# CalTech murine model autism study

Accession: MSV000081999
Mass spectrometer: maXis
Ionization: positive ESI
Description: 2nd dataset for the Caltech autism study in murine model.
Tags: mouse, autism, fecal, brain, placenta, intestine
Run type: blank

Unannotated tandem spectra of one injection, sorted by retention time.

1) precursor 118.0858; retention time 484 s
[(85.944 9.0%), (95.011 10.0%), (104.938 23.3%), (118.084 100.0%)]

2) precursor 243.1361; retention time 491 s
[(98.060 7.8%), (133.974 6.7%), (144.000 9.9%), (184.936 7.5%), (203.992 8.3%), (207.016 7.2%), (208.883 9.1%), (226.178 7.2%), (238.914 9.6%), (243.133 100.0%)]

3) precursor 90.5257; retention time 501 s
[(78.997 16.4%), (79.020 30.2%), (83.995 13.8%), (87.005 100.0%), (88.004 28.4%)]

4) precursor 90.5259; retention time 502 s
[(77.996 8.4%), (79.019 23.1%), (82.996 18.1%), (86.019 8.7%), (87.004 100.0%), (88.024 12.0%)]

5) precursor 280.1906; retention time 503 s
[(135.001 7.4%), (156.889 14.9%), (188.920 7.7%), (209.980 8.4%), (211.959 8.2%), (213.890 10.3%), (224.129 14.6%), (233.939 19.7%), (255.959 7.4%), (280.187 100.0%)]

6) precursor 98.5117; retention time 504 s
[(86.504 12.3%), (86.994 10.7%), (96.008 36.0%), (98.512 100.0%)]

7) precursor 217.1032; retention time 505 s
[(116.983 11.3%), (132.968 13.8%), (133.930 16.0%), (158.014 13.8%), (174.898 17.0%), (176.973 13.5%), (185.969 12.1%), (194.975 10.6%), (196.110 11.0%), (217.103 100.0%)]

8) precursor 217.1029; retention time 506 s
[(113.970 10.3%), (133.930 31.2%), (151.945 18.8%), (155.972 15.1%), (174.943 10.3%), (177.020 10.7%), (184.114 14.7%), (192.912 22.4%), (199.063 11.0%), (217.105 100.0%)]

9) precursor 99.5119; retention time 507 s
[(78.002 21.5%), (78.999 54.1%), (87.004 100.0%), (88.005 44.3%), (89.002 14.6%), (90.006 9.8%), (90.987 12.2%), (96.008 37.8%), (97.011 29.3%), (98.007 19.1%)]

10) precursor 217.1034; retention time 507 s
[(116.986 7.6%), (130.909 6.5%), (133.929 13.0%), (141.000 6.5%), (151.939 20.1%), (153.935 15.3%), (174.957 13.3%), (174.976 7.6%), (195.011 7.1%), (217.103 100.0%)]

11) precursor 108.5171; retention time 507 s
[(78.000 92.0%), (86.005 12.5%), (87.004 100.0%), (96.009 35.2%), (99.013 19.3%)]

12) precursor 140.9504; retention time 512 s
[(79.022 9.9%), (82.945 9.5%), (97.966 9.0%), (98.975 100.0%), (120.013 15.8%), (122.994 16.7%), (126.968 26.1%), (128.966 10.4%), (131.947 18.5%), (134.995 26.1%)]

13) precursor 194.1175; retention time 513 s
[(118.126 7.4%), (123.972 10.4%), (131.032 7.4%), (131.083 5.9%), (135.042 21.8%), (154.960 6.7%), (157.986 9.2%), (165.022 6.4%), (169.975 7.9%), (194.119 100.0%)]

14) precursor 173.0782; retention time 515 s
[(130.022 11.0%), (131.929 25.7%), (131.974 16.0%), (146.996 12.0%), (149.938 9.7%), (150.015 9.7%), (153.961 10.7%), (154.961 9.7%), (163.098 10.7%), (173.078 100.0%)]

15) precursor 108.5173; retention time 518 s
[(78.000 64.3%), (78.012 50.0%), (78.997 44.7%), (87.002 100.0%), (96.008 58.9%), (96.022 44.7%)]

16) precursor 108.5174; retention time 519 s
[(76.998 30.9%), (78.000 48.5%), (85.011 64.7%), (86.003 17.7%), (87.004 100.0%), (90.900 32.3%), (95.011 39.7%), (96.010 100.0%), (96.999 41.2%), (98.013 89.7%)]

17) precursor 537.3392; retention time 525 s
[(160.079 9.2%), (238.951 11.0%), (310.997 11.3%), (366.857 13.6%), (404.929 9.8%), (438.941 13.0%), (443.473 12.7%), (498.504 9.5%), (535.150 11.6%), (537.343 100.0%)]

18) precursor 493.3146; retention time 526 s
[(230.992 8.8%), (249.175 8.8%), (292.822 9.1%), (321.216 9.1%), (323.673 10.2%), (355.899 10.2%), (401.843 11.0%), (451.147 9.1%), (454.936 10.2%), (493.319 100.0%)]

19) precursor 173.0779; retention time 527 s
[(84.935 10.0%), (111.982 10.4%), (131.931 46.2%), (133.928 15.8%), (141.023 12.5%), (149.941 26.7%), (149.964 17.1%), (152.061 12.9%), (155.969 10.8%), (173.079 100.0%)]

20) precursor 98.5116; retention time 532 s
[(77.995 64.0%), (82.996 46.0%), (87.004 100.0%), (95.009 66.0%), (97.009 58.0%)]

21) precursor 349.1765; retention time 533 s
[(127.064 10.3%), (197.999 9.6%), (212.939 11.4%), (217.940 18.8%), (248.006 10.3%), (282.143 10.3%), (322.056 11.4%), (345.992 9.9%), (347.152 17.3%), (349.176 100.0%)]

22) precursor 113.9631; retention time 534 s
[(83.058 10.6%), (90.000 7.2%), (90.019 7.9%), (90.945 6.9%), (94.997 7.2%), (99.003 4.9%), (102.011 5.9%), (111.016 5.9%), (112.014 13.6%), (113.962 100.0%)]

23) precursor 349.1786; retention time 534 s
[(125.030 12.4%), (129.961 11.3%), (181.949 12.0%), (224.065 14.4%), (254.940 11.3%), (262.869 14.4%), (313.245 17.5%), (331.762 17.5%), (347.214 20.6%), (349.175 100.0%)]

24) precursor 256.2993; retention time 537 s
[(83.090 14.2%), (132.957 17.3%), (173.962 14.6%), (183.160 11.8%), (191.969 31.5%), (213.010 10.2%), (214.951 10.6%), (215.041 11.4%), (233.898 15.4%), (256.296 100.0%)]

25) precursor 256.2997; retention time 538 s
[(172.991 8.3%), (181.164 12.0%), (191.972 20.3%), (192.875 8.9%), (192.998 9.5%), (214.992 38.1%), (215.896 9.5%), (231.935 10.0%), (233.902 12.9%), (256.301 100.0%)]

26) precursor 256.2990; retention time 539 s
[(135.001 11.5%), (153.126 14.3%), (174.990 9.1%), (178.876 9.3%), (209.982 11.5%), (215.890 13.5%), (231.897 10.2%), (233.898 11.8%), (239.146 11.0%), (256.299 100.0%)]

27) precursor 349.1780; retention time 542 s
[(127.896 7.6%), (236.928 7.6%), (245.900 9.0%), (253.872 7.4%), (260.951 6.5%), (274.208 6.8%), (284.883 7.0%), (300.917 12.0%), (317.930 7.0%), (349.178 100.0%)]

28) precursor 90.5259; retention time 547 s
[(77.999 12.1%), (78.997 27.6%), (87.004 100.0%), (87.984 12.5%), (88.004 17.5%), (88.020 7.8%)]

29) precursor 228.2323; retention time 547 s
[(98.974 11.1%), (115.962 14.4%), (158.014 24.8%), (163.966 14.4%), (168.980 11.4%), (185.885 9.1%), (193.151 9.1%), (211.923 9.1%), (225.028 11.1%), (228.233 100.0%)]

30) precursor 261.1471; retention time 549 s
[(80.949 80.7%), (135.002 77.4%), (157.970 83.8%), (171.004 87.1%), (176.983 90.3%), (184.892 77.4%), (219.035 77.4%), (233.202 100.0%), (238.037 90.3%), (243.878 80.7%)]

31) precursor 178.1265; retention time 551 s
[(84.957 36.7%), (105.051 38.0%), (119.045 60.8%), (120.048 38.0%), (135.925 100.0%), (151.983 40.5%), (155.977 41.8%), (159.008 45.6%), (159.969 55.7%), (166.038 55.7%)]

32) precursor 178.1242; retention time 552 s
[(119.051 100.0%), (120.008 20.5%), (136.048 18.7%), (137.075 20.5%), (137.926 55.4%), (149.099 23.2%), (154.019 21.4%), (154.974 29.5%), (159.012 44.6%), (159.970 41.1%)]

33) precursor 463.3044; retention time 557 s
[(167.038 7.0%), (212.836 8.9%), (312.921 10.8%), (313.211 7.5%), (328.986 8.0%), (375.179 9.8%), (392.066 7.7%), (435.880 8.7%), (461.786 7.3%), (463.302 100.0%)]

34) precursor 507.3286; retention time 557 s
[(135.006 7.3%), (148.065 7.5%), (162.042 5.9%), (286.981 6.7%), (314.896 5.7%), (347.255 6.7%), (378.794 6.7%), (441.118 6.1%), (443.185 6.9%), (507.328 100.0%)]

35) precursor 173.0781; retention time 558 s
[(89.938 9.4%), (129.069 8.6%), (131.930 13.9%), (140.072 8.6%), (142.999 8.9%), (148.974 10.2%), (151.937 12.5%), (154.007 9.1%), (158.135 8.6%), (173.079 100.0%)]

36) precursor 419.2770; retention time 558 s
[(79.025 9.0%), (236.835 8.0%), (257.870 9.5%), (266.945 10.4%), (301.042 8.0%), (316.978 8.0%), (350.362 8.3%), (392.849 8.0%), (417.223 9.0%), (419.276 100.0%)]

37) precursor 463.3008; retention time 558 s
[(161.972 9.2%), (275.820 8.7%), (343.119 11.5%), (369.206 8.7%), (375.987 9.2%), (393.206 11.3%), (417.141 7.2%), (422.010 9.2%), (456.209 7.7%), (463.301 100.0%)]

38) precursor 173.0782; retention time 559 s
[(116.048 12.5%), (128.022 13.3%), (130.067 16.5%), (131.028 16.1%), (131.929 32.3%), (133.926 19.8%), (153.956 17.3%), (155.974 16.5%), (169.953 12.9%), (173.079 100.0%)]

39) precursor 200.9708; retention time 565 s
[(159.945 40.6%), (159.971 65.4%), (166.997 34.7%), (176.899 34.7%), (177.949 48.5%), (177.980 59.4%), (178.978 50.5%), (182.962 66.3%), (195.967 45.5%), (200.974 100.0%)]

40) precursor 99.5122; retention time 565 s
[(87.003 77.6%), (88.003 34.5%), (96.010 57.6%), (97.010 100.0%)]

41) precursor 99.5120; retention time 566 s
[(77.997 31.7%), (78.999 18.5%), (87.003 24.9%), (88.023 22.8%), (92.947 7.4%), (96.009 46.0%), (97.012 100.0%), (97.998 16.4%)]

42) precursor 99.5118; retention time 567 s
[(87.005 100.0%), (88.003 35.5%), (88.023 25.2%), (92.946 29.0%), (97.009 67.7%)]

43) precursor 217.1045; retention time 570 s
[(130.999 5.6%), (135.928 19.0%), (173.988 8.2%), (174.957 25.8%), (176.953 5.7%), (176.982 9.9%), (191.064 5.7%), (192.969 7.0%), (194.990 7.5%), (217.106 100.0%)]

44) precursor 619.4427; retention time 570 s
[(308.914 9.8%), (421.410 11.0%), (458.466 10.1%), (473.894 10.7%), (488.908 10.7%), (493.050 11.0%), (515.973 9.8%), (528.491 10.1%), (556.363 9.5%), (619.439 100.0%)]

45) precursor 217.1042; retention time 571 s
[(85.095 4.2%), (133.931 11.0%), (135.926 9.6%), (151.936 4.5%), (174.957 10.3%), (192.968 5.6%), (192.994 6.9%), (194.964 5.0%), (215.251 4.0%), (217.104 100.0%)]

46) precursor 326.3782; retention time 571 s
[(135.004 11.1%), (170.997 10.0%), (180.902 10.3%), (192.878 9.6%), (220.867 11.9%), (228.168 14.6%), (257.990 13.8%), (268.867 11.5%), (309.062 10.0%), (326.382 100.0%)]

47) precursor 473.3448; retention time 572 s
[(117.094 9.9%), (202.925 11.2%), (257.825 9.6%), (315.866 8.5%), (424.952 12.8%), (443.539 9.9%), (453.235 10.4%), (455.097 8.5%), (471.344 9.1%), (473.345 100.0%)]

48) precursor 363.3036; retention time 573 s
[(133.077 14.0%), (183.999 12.6%), (264.913 13.3%), (276.165 12.6%), (301.223 11.6%), (307.014 11.6%), (308.899 13.3%), (356.979 11.9%), (361.270 14.4%), (363.305 100.0%)]

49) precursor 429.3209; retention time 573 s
[(121.104 10.1%), (137.064 5.8%), (172.920 6.1%), (203.128 5.1%), (261.946 5.5%), (311.287 6.0%), (371.883 4.8%), (406.998 5.3%), (426.289 6.0%), (429.320 100.0%)]

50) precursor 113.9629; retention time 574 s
[(90.944 10.5%), (91.954 8.8%), (92.005 10.8%), (96.076 7.8%), (99.005 20.0%), (101.007 8.5%), (107.958 11.9%), (108.957 7.5%), (111.017 12.9%), (113.963 100.0%)]

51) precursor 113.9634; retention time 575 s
[(74.937 8.0%), (90.000 17.6%), (90.950 12.6%), (100.946 10.1%), (102.006 23.1%), (111.011 16.1%), (113.963 100.0%)]

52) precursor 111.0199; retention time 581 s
[(78.997 31.4%), (87.004 60.8%), (88.005 100.0%), (96.009 25.8%), (97.010 94.3%), (98.011 14.7%), (99.010 19.6%), (100.011 47.4%), (106.014 42.3%), (109.017 21.1%)]

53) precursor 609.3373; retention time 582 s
[(184.072 19.2%), (239.184 7.4%), (305.114 6.6%), (362.258 9.5%), (393.809 7.8%), (410.896 7.8%), (463.844 8.7%), (472.969 10.9%), (607.318 9.5%), (609.339 100.0%)]

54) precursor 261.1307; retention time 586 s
[(153.977 11.5%), (168.982 14.1%), (173.133 10.7%), (203.884 12.2%), (220.879 11.9%), (221.007 11.9%), (234.976 12.6%), (235.981 11.5%), (244.113 10.7%), (261.133 100.0%)]

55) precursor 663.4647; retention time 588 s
[(133.080 8.8%), (136.055 7.8%), (147.996 7.0%), (177.094 8.0%), (374.417 7.0%), (458.995 8.0%), (571.085 8.3%), (610.810 8.8%), (647.168 7.0%), (663.466 100.0%)]

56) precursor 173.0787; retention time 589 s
[(90.947 7.4%), (127.146 10.3%), (128.009 11.2%), (132.961 18.2%), (133.927 16.9%), (149.947 12.8%), (150.076 13.2%), (150.968 12.0%), (164.033 12.0%), (173.079 100.0%)]

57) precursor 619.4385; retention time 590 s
[(105.014 4.4%), (126.057 5.5%), (135.006 4.7%), (260.855 4.3%), (302.879 5.6%), (392.119 4.3%), (449.931 4.8%), (479.345 4.3%), (561.698 4.7%), (619.439 100.0%)]

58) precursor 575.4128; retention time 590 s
[(95.049 3.3%), (174.903 3.5%), (178.036 3.6%), (222.879 4.3%), (267.115 3.6%), (269.902 3.7%), (270.979 3.5%), (294.920 4.9%), (543.551 3.6%), (575.414 100.0%)]

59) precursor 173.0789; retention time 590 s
[(74.933 7.6%), (132.981 8.1%), (137.952 5.7%), (146.060 6.2%), (149.938 9.8%), (149.967 15.2%), (153.960 6.9%), (154.967 7.9%), (155.971 5.7%), (173.077 100.0%)]

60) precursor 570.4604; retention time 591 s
[(89.059 18.3%), (133.086 33.7%), (184.076 16.7%), (196.854 16.2%), (267.141 19.2%), (284.186 19.2%), (346.428 16.2%), (371.227 39.2%), (500.128 18.3%), (570.456 100.0%)]

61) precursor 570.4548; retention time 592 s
[(133.086 26.1%), (140.061 13.1%), (216.097 15.2%), (371.227 35.3%), (372.236 12.4%), (467.184 13.8%), (482.671 14.5%), (483.758 12.0%), (507.990 12.7%), (570.462 100.0%)]

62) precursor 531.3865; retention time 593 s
[(136.059 10.6%), (202.893 6.4%), (279.952 6.2%), (330.906 5.7%), (370.791 7.1%), (443.994 5.2%), (447.195 5.6%), (459.531 5.2%), (464.007 5.7%), (531.384 100.0%)]

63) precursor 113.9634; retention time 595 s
[(86.073 13.0%), (90.006 17.0%), (90.120 20.5%), (101.007 14.5%), (101.029 13.5%), (102.012 12.5%), (103.008 16.0%), (108.008 19.0%), (108.959 24.5%), (113.963 100.0%)]

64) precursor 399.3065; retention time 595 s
[(83.022 3.1%), (89.063 4.3%), (135.118 3.5%), (172.885 3.1%), (295.164 4.1%), (309.028 3.3%), (337.317 4.3%), (357.868 4.1%), (380.881 3.3%), (399.309 100.0%)]

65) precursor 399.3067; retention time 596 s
[(85.066 8.9%), (147.117 7.5%), (186.958 7.0%), (284.811 7.2%), (311.284 7.2%), (337.222 7.5%), (357.279 7.5%), (372.882 7.5%), (397.320 7.5%), (399.313 100.0%)]

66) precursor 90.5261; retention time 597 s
[(79.018 68.9%), (82.996 62.1%), (87.003 100.0%)]

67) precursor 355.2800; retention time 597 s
[(80.948 13.0%), (115.034 11.8%), (134.065 14.2%), (134.989 11.0%), (205.953 15.0%), (229.980 10.6%), (265.997 13.0%), (280.177 12.2%), (334.104 11.4%), (355.285 100.0%)]

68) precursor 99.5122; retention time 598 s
[(79.018 46.6%), (82.064 26.1%), (87.002 100.0%), (88.005 56.8%), (88.024 72.7%), (89.025 43.2%), (96.903 31.8%), (96.995 27.3%), (97.013 78.4%)]

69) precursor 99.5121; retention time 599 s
[(78.003 42.8%), (87.001 28.6%), (88.002 74.3%), (97.008 100.0%)]

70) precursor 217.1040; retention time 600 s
[(133.930 6.9%), (148.088 4.5%), (151.938 3.9%), (169.947 3.9%), (170.977 4.4%), (171.109 4.2%), (174.955 5.3%), (176.954 10.1%), (184.950 4.2%), (217.103 100.0%)]

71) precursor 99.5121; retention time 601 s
[(87.003 100.0%), (87.999 97.4%), (96.010 86.9%), (97.028 71.0%), (98.002 68.4%)]

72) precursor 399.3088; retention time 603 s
[(180.964 7.8%), (182.983 6.1%), (247.089 6.4%), (331.963 5.9%), (337.205 10.8%), (337.925 7.8%), (347.305 7.8%), (366.019 6.4%), (397.278 5.6%), (399.309 100.0%)]

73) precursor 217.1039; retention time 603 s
[(98.975 5.2%), (133.926 13.1%), (134.888 4.9%), (136.935 5.7%), (151.935 11.1%), (174.958 6.9%), (178.975 5.9%), (191.994 4.5%), (194.990 5.4%), (217.106 100.0%)]

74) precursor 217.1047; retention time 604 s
[(135.928 21.7%), (151.943 21.1%), (158.012 9.3%), (166.025 9.3%), (176.968 8.4%), (189.103 9.0%), (192.968 13.5%), (194.988 10.5%), (199.073 9.9%), (217.105 100.0%)]

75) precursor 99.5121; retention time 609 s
[(90.943 22.1%), (97.008 100.0%)]

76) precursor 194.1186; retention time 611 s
[(113.942 29.0%), (135.045 98.5%), (143.973 30.4%), (151.929 26.1%), (152.941 100.0%), (154.980 34.8%), (159.018 75.3%), (171.077 36.2%), (172.081 33.3%), (178.098 42.0%)]

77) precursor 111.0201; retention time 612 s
[(83.995 7.9%), (87.004 67.2%), (88.004 91.0%), (96.009 43.2%), (97.010 100.0%), (98.998 10.4%), (100.012 25.7%), (106.012 22.6%), (109.016 11.0%), (111.017 7.6%)]

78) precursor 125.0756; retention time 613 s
[(84.043 23.6%), (84.958 22.5%), (97.955 29.2%), (101.947 30.3%), (115.026 23.6%), (115.962 34.8%), (116.973 100.0%), (117.952 24.7%)]

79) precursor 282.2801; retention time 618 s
[(80.949 32.6%), (100.077 10.9%), (113.098 10.9%), (121.089 11.7%), (195.174 13.9%), (196.102 14.8%), (242.283 22.6%), (265.215 12.2%), (265.859 14.8%), (282.283 100.0%)]

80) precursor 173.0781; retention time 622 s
[(125.963 7.4%), (130.062 4.8%), (131.926 4.3%), (132.958 8.4%), (133.932 2.6%), (143.078 4.1%), (149.940 10.5%), (155.974 5.0%), (173.077 100.0%)]

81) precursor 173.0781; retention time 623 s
[(92.906 9.6%), (101.063 7.8%), (125.963 8.7%), (131.031 11.9%), (131.952 9.0%), (133.930 11.6%), (135.975 6.9%), (141.944 6.6%), (157.083 9.6%), (173.078 100.0%)]

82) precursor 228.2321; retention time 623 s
[(84.079 9.4%), (90.981 11.7%), (118.027 7.7%), (144.987 12.6%), (145.952 13.1%), (182.017 7.7%), (186.947 7.7%), (194.983 10.6%), (213.159 7.7%), (228.232 100.0%)]

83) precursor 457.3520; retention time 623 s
[(126.084 5.2%), (245.949 5.2%), (260.240 7.0%), (267.874 5.2%), (347.112 4.5%), (368.251 4.7%), (403.268 5.2%), (421.892 7.3%), (455.356 5.4%), (457.353 100.0%)]

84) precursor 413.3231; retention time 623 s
[(101.071 4.7%), (162.907 3.9%), (163.015 4.1%), (209.877 5.0%), (236.165 4.4%), (326.997 4.1%), (371.775 4.7%), (374.767 4.7%), (389.886 5.0%), (413.324 100.0%)]

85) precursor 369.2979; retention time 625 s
[(151.151 11.1%), (185.042 10.4%), (215.009 10.4%), (286.088 10.4%), (310.995 12.1%), (323.262 10.7%), (331.790 9.8%), (335.176 11.1%), (338.733 13.0%), (369.297 100.0%)]

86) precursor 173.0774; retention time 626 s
[(90.949 6.9%), (112.076 8.7%), (113.944 7.8%), (127.971 5.7%), (131.927 7.5%), (133.930 20.1%), (137.959 6.0%), (153.960 10.5%), (161.082 7.5%), (173.078 100.0%)]

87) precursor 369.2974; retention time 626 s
[(131.072 6.5%), (162.902 7.8%), (178.171 6.7%), (181.009 6.3%), (244.996 6.7%), (262.990 9.6%), (275.273 6.7%), (278.937 7.4%), (302.943 6.5%), (369.298 100.0%)]

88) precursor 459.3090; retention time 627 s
[(80.059 4.6%), (206.933 4.6%), (266.927 4.6%), (340.044 6.8%), (343.135 4.6%), (384.031 4.6%), (457.228 5.5%), (457.316 14.6%), (457.350 8.9%), (459.309 100.0%)]

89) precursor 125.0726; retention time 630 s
[(83.056 28.0%), (84.045 50.5%), (84.961 47.3%), (115.965 100.0%), (116.971 41.9%), (117.928 25.8%)]

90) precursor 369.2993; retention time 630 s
[(80.951 11.6%), (174.975 9.4%), (176.070 10.1%), (238.932 10.1%), (266.094 9.8%), (281.305 10.1%), (322.797 9.8%), (367.158 18.6%), (367.220 9.1%), (369.300 100.0%)]

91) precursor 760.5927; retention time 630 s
[(184.073 100.0%), (623.522 4.8%), (758.571 20.3%), (760.586 42.8%)]

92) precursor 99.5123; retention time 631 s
[(74.938 25.2%), (77.997 25.2%), (78.997 10.8%), (80.939 19.8%), (82.998 30.6%), (86.993 30.6%), (97.009 100.0%)]

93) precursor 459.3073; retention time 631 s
[(119.981 3.5%), (228.953 3.6%), (233.068 3.7%), (236.040 4.0%), (311.947 3.8%), (376.722 3.5%), (440.951 4.1%), (457.301 4.4%), (457.353 22.8%), (459.307 100.0%)]

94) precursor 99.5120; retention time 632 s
[(77.998 36.0%), (79.995 18.0%), (88.003 25.9%), (88.021 36.0%), (97.009 100.0%), (98.009 34.8%)]

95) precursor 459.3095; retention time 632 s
[(157.091 4.4%), (241.042 5.7%), (339.216 5.2%), (342.942 5.5%), (396.860 4.9%), (397.809 4.2%), (418.758 5.4%), (457.306 4.2%), (457.354 7.0%), (459.310 100.0%)]

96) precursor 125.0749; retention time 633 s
[(80.051 21.0%), (84.064 38.3%), (85.046 39.5%), (115.965 100.0%)]

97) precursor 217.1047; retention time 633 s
[(133.929 11.8%), (134.927 4.3%), (137.101 4.0%), (140.997 4.3%), (158.016 10.2%), (159.007 6.0%), (174.956 6.8%), (176.959 5.0%), (194.003 4.5%), (217.104 100.0%)]

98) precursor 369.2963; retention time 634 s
[(106.084 9.2%), (129.053 9.6%), (132.964 9.9%), (147.120 11.9%), (172.113 10.9%), (178.076 11.6%), (216.882 9.6%), (217.940 11.6%), (309.134 10.9%), (369.293 100.0%)]

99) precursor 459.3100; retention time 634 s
[(90.976 8.2%), (327.831 9.0%), (333.771 7.9%), (360.844 9.0%), (363.330 10.0%), (366.290 8.4%), (423.118 9.7%), (457.302 9.7%), (457.347 11.5%), (459.310 100.0%)]

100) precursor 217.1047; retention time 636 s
[(133.928 16.4%), (135.924 6.9%), (140.996 4.3%), (151.936 8.5%), (174.955 9.1%), (175.941 4.5%), (192.964 4.5%), (200.098 5.7%), (212.991 7.5%), (217.104 100.0%)]
